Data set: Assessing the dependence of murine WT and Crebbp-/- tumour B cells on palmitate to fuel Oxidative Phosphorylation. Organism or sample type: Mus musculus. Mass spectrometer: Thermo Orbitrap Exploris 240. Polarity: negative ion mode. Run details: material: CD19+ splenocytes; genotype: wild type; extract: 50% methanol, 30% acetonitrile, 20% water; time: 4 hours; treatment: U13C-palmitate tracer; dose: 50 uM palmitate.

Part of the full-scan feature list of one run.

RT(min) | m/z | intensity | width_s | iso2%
15.38 | 688.764 | 9.9e4 | 4 | -
15.38 | 621.285 | 7.7e4 | 6 | -
15.38 | 704.765 | 7.6e4 | 6 | -
15.38 | 776.725 | 6.0e4 | 5 | -
15.38 | 727.249 | 4.6e4 | 4 | -
15.40 | 355.873 | 7.1e5 | 6 | -
15.40 | 375.869 | 6.9e5 | 6 | -
15.40 | 628.770 | 6.0e5 | 6 | -
15.40 | 840.699 | 4.9e5 | 6 | -
15.40 | 734.735 | 3.7e5 | 5 | -
15.40 | 681.753 | 2.4e5 | 4 | -
15.40 | 567.801 | 2.0e5 | 6 | -
15.40 | 701.748 | 1.7e5 | 5 | -
15.40 | 648.766 | 1.5e5 | 5 | -
15.40 | 787.717 | 1.5e5 | 5 | -
15.40 | 595.784 | 1.5e5 | 5 | -
15.40 | 461.837 | 1.5e5 | 6 | -
15.40 | 670.761 | 1.2e5 | 5 | -
15.40 | 284.898 | 1.0e5 | 9 | -
15.40 | 617.779 | 9.4e4 | 4 | -
15.40 | 409.357 | 9.1e4 | 6 | -
15.40 | 342.883 | 8.9e4 | 8 | -
15.40 | 754.730 | 8.5e4 | 5 | -
15.40 | 302.891 | 7.8e4 | 7 | -
15.40 | 818.717 | 7.3e4 | 5 | -
15.40 | 712.753 | 7.3e4 | 5 | -
15.40 | 356.374 | 6.6e4 | 7 | -
15.40 | 376.371 | 6.5e4 | 6 | -
15.40 | 668.763 | 6.4e4 | 5 | -
15.40 | 723.743 | 6.4e4 | 4 | -
15.40 | 116.035 | 5.3e4 | 261 | -
15.40 | 458.832 | 5.2e4 | 6 | -
15.40 | 564.792 | 5.2e4 | 7 | -
15.40 | 842.702 | 4.6e4 | 4 | -
15.41 | 456.834 | 6.3e5 | 7 | -
15.41 | 522.806 | 5.2e5 | 7 | -
15.41 | 562.799 | 3.1e5 | 7 | -
15.41 | 856.673 | 2.5e5 | 5 | -
15.41 | 636.758 | 2.0e5 | 5 | -
15.41 | 575.788 | 1.5e5 | 5 | -
15.41 | 469.824 | 1.5e5 | 4 | -
15.41 | 500.824 | 1.4e5 | 7 | -
15.41 | 603.771 | 1.3e5 | 4 | -
15.41 | 689.739 | 1.3e5 | 4 | -
15.41 | 709.735 | 1.2e5 | 4 | -
15.41 | 742.722 | 1.1e5 | 4 | -
15.41 | 656.753 | 1.1e5 | 4 | -
15.41 | 795.704 | 8.6e4 | 4 | -
15.41 | 417.344 | 6.1e4 | 5 | -
15.41 | 606.788 | 4.8e4 | 5 | -
15.41 | 372.860 | 4.1e4 | 5 | -
15.43 | 644.745 | 3.6e5 | 6 | -
15.43 | 363.860 | 3.4e5 | 6 | -
15.43 | 383.856 | 2.3e5 | 6 | -
15.43 | 750.709 | 2.2e5 | 5 | -
15.43 | 697.727 | 1.3e5 | 4 | -
15.43 | 477.811 | 1.2e5 | 5 | -
15.43 | 583.775 | 1.0e5 | 5 | -
15.43 | 288.896 | 8.2e4 | 9 | -
15.43 | 622.763 | 7.7e4 | 4 | -
15.43 | 664.739 | 5.7e4 | 4 | -
15.43 | 684.737 | 5.7e4 | 4 | -
15.43 | 364.858 | 5.6e4 | 4 | -
15.43 | 394.860 | 5.0e4 | 6 | -
15.43 | 328.888 | 4.5e4 | 6 | -
15.44 | 424.829 | 4.0e5 | 5 | -
15.44 | 472.808 | 3.9e5 | 6 | -
15.44 | 538.780 | 3.6e5 | 6 | -
15.44 | 660.719 | 2.5e5 | 5 | -
15.44 | 371.846 | 2.1e5 | 6 | -
15.44 | 766.683 | 1.7e5 | 5 | -
15.44 | 578.773 | 1.7e5 | 6 | -
15.44 | 872.647 | 1.6e5 | 5 | -
15.44 | 652.732 | 1.4e5 | 4 | -
15.44 | 516.798 | 1.4e5 | 6 | -
15.44 | 391.843 | 1.3e5 | 5 | -
15.44 | 591.762 | 1.2e5 | 4 | -
15.44 | 485.798 | 1.2e5 | 5 | -
15.44 | 599.749 | 1.0e5 | 4 | -
15.44 | 222.924 | 4.8e4 | 10 | -
15.44 | 474.807 | 4.7e4 | 4 | -
15.44 | 694.723 | 4.4e4 | 6 | -
15.44 | 540.777 | 4.3e4 | 4 | -
15.46 | 532.772 | 1.8e5 | 7 | -
15.46 | 594.747 | 1.7e5 | 5 | -
15.46 | 888.621 | 1.4e5 | 5 | -
15.46 | 379.833 | 1.4e5 | 6 | -
15.46 | 782.657 | 1.3e5 | 6 | -
15.46 | 493.785 | 1.2e5 | 6 | -
15.46 | 368.842 | 1.1e5 | 7 | -
15.46 | 180.932 | 8.4e4 | 12 | -
15.46 | 607.736 | 8.1e4 | 4 | -
15.46 | 399.830 | 7.8e4 | 6 | -
15.46 | 627.732 | 7.7e4 | 4 | -
15.46 | 638.737 | 7.1e4 | 5 | -
15.46 | 556.752 | 6.7e4 | 6 | -
15.46 | 410.834 | 6.3e4 | 7 | -
15.46 | 716.684 | 5.5e4 | 4 | -
15.46 | 718.683 | 5.1e4 | 5 | -
15.46 | 388.852 | 4.8e4 | 8 | -
